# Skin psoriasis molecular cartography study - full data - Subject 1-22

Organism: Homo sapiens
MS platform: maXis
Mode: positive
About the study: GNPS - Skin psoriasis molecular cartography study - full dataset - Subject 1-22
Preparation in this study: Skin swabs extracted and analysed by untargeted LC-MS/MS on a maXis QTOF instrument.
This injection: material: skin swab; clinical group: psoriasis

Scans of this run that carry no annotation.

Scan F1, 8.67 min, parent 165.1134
[124.086]=999
[125.078]=420

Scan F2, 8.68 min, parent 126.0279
[125.027]=31
[125.086]=740
[126.021]=48
[126.067]=999
[126.105]=54

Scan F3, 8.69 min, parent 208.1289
[140.040]=291
[165.109]=418
[166.099]=999
[206.101]=309
[208.128]=478

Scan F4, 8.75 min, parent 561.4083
[112.121]=185
[171.122]=237
[203.151]=253
[249.103]=180
[251.120]=229
[262.264]=329
[298.277]=152
[309.289]=152
[474.849]=148
[561.410]=999

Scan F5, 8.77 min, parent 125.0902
[124.087]=999
[125.037]=16
[125.086]=167

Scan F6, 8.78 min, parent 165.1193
[124.087]=999

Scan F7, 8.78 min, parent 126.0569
[85.038]=999
[85.076]=901

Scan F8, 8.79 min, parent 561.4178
[100.080]=110
[117.089]=106
[159.139]=171
[161.095]=101
[177.113]=119
[263.241]=119
[275.120]=128
[337.121]=126
[488.317]=133
[561.412]=999

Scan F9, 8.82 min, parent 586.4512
[125.093]=199
[161.129]=228
[209.119]=135
[309.281]=140
[319.123]=140
[371.920]=164
[411.363]=999
[412.364]=607
[450.120]=164
[584.454]=143

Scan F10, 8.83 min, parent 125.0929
[85.037]=413
[107.060]=999

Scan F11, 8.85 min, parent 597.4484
[99.044]=115
[99.082]=123
[164.916]=67
[230.193]=77
[263.207]=74
[281.287]=75
[285.130]=78
[411.361]=999
[412.358]=206
[513.285]=80

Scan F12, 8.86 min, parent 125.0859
[124.086]=999
[125.082]=236

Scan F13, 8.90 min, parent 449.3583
[174.021]=270
[265.139]=180
[351.204]=124
[434.399]=146
[435.362]=120
[443.128]=75
[444.334]=45
[447.300]=139
[447.352]=999

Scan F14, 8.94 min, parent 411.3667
[161.132]=837
[178.171]=635
[193.158]=770
[231.216]=999
[253.100]=648
[297.119]=675
[327.306]=797
[339.100]=770
[381.087]=662
[394.114]=662

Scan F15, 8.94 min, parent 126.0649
[125.046]=132
[125.085]=519
[126.066]=999
[126.111]=135

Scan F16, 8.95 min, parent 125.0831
[96.079]=34
[125.082]=999

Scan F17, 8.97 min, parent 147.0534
[101.021]=144
[104.045]=999
[106.104]=67
[106.951]=160
[109.089]=169
[121.968]=188
[123.960]=211
[124.964]=115
[129.030]=166
[130.029]=109

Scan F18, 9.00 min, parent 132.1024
[86.095]=124
[132.102]=999

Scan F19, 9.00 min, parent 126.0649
[115.963]=72
[126.065]=999

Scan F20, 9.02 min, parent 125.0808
[83.058]=980
[85.033]=941
[107.061]=960
[108.087]=999

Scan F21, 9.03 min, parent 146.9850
[104.045]=303
[105.046]=74
[105.962]=114
[123.964]=999
[124.965]=173
[130.021]=165

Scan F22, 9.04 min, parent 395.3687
[95.086]=140
[125.134]=233
[159.114]=110
[173.129]=119
[175.150]=143
[191.094]=185
[273.259]=176
[275.266]=155
[315.311]=152
[395.371]=999

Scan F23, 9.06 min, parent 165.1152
[83.056]=161
[107.054]=268
[124.036]=212
[124.089]=779
[125.070]=161
[149.083]=143
[165.112]=999

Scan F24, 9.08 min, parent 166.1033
[120.081]=325
[124.036]=320
[124.090]=999
[125.082]=706

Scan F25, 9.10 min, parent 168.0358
[107.052]=123
[125.079]=186
[151.009]=595
[152.005]=550
[166.094]=164
[168.035]=999

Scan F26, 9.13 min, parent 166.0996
[107.048]=29
[124.087]=193
[125.086]=61
[149.084]=25
[151.010]=26
[166.098]=999

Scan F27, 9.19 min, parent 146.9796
[104.044]=999
[123.963]=582
[130.020]=179
[133.961]=207
[146.979]=454

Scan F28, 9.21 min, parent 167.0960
[124.089]=926
[125.067]=359
[125.088]=543
[150.068]=226
[167.099]=999

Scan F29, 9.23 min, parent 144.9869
[103.054]=96
[104.047]=151
[105.957]=57
[121.966]=999
[122.972]=52
[131.963]=42

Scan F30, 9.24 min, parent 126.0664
[125.087]=402
[126.028]=84
[126.066]=999
[126.094]=185

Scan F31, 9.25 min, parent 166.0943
[107.057]=48
[124.089]=116
[125.076]=49
[125.089]=43
[137.105]=35
[148.069]=50
[166.097]=999

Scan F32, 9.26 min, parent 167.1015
[84.079]=206
[107.059]=244
[109.037]=191
[121.079]=191
[124.089]=999
[152.004]=198
[167.099]=266

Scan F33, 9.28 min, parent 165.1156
[124.086]=799
[125.069]=130
[148.091]=252
[165.113]=999

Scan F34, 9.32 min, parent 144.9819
[102.071]=39
[103.049]=53
[103.952]=46
[104.044]=240
[121.967]=971
[123.964]=40
[129.028]=47
[131.963]=30
[144.981]=999

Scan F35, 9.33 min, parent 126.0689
[85.040]=28
[126.065]=999

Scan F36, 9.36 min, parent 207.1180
[124.087]=429
[148.090]=215
[149.090]=67
[165.112]=999
[166.096]=116
[166.117]=123
[169.967]=215
[170.025]=229
[189.067]=292

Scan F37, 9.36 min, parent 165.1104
[124.092]=635
[143.903]=74
[165.110]=999

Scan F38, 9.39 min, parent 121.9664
[121.968]=999
[122.062]=562
[122.098]=599

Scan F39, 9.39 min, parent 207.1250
[148.084]=108
[165.082]=79
[165.114]=196
[166.093]=81
[167.091]=93
[191.042]=77
[207.122]=999

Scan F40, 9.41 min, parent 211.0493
[150.069]=290
[152.003]=258
[167.830]=147
[168.076]=999

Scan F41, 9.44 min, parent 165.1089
[107.054]=162
[124.085]=330
[145.095]=74
[149.085]=94
[165.109]=999

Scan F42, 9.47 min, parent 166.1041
[124.087]=999
[139.077]=139

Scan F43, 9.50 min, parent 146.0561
[104.044]=549
[105.953]=133
[121.965]=999
[123.962]=748
[124.977]=144
[130.026]=25
[131.960]=177
[133.959]=108

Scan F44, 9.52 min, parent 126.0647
[125.082]=977
[125.852]=38
[126.069]=999
[126.110]=115

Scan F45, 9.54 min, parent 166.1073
[109.001]=562
[124.087]=999
[124.917]=69
[125.072]=287
[125.090]=172
[149.074]=197

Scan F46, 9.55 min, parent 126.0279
[84.044]=999

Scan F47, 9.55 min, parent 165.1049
[124.086]=999
[147.087]=222
[148.083]=394

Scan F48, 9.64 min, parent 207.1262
[165.118]=999
[170.027]=488

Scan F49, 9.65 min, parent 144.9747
[103.950]=105
[104.050]=82
[121.967]=999
[122.966]=118
[123.973]=95
[131.963]=135

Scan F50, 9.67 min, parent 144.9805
[87.016]=90
[103.049]=78
[104.045]=309
[121.966]=905
[123.975]=35
[131.960]=66
[144.983]=999

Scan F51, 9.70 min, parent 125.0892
[124.086]=999
[124.111]=19
[125.029]=31
[125.082]=244

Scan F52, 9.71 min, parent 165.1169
[123.079]=174
[124.087]=753
[125.088]=279
[165.116]=999

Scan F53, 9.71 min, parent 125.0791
[124.086]=999
[125.086]=201

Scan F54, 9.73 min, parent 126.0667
[125.066]=160
[125.088]=355
[126.066]=999
[126.088]=96

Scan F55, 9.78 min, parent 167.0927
[124.088]=999

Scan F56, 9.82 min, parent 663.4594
[251.045]=123
[327.077]=290
[383.134]=121
[439.205]=359
[495.267]=722
[551.324]=343
[552.342]=150
[607.400]=434
[608.397]=170
[663.460]=999

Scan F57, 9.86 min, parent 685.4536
[115.078]=999
[117.087]=824
[169.036]=745
[253.142]=809
[323.337]=856
[349.057]=793
[389.262]=634
[457.295]=793
[497.297]=602
[665.468]=983

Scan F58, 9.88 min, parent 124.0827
[123.092]=109
[123.961]=48
[124.086]=999
[124.137]=12

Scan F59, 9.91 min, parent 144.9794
[103.052]=91
[104.043]=185
[121.967]=999
[123.966]=100
[131.955]=50
[144.982]=611

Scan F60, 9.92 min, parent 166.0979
[108.038]=149
[166.098]=999

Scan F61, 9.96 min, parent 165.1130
[124.090]=537
[165.110]=999

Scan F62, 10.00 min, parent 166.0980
[83.062]=69
[107.046]=14
[124.090]=185
[125.070]=64
[125.092]=78
[166.097]=999
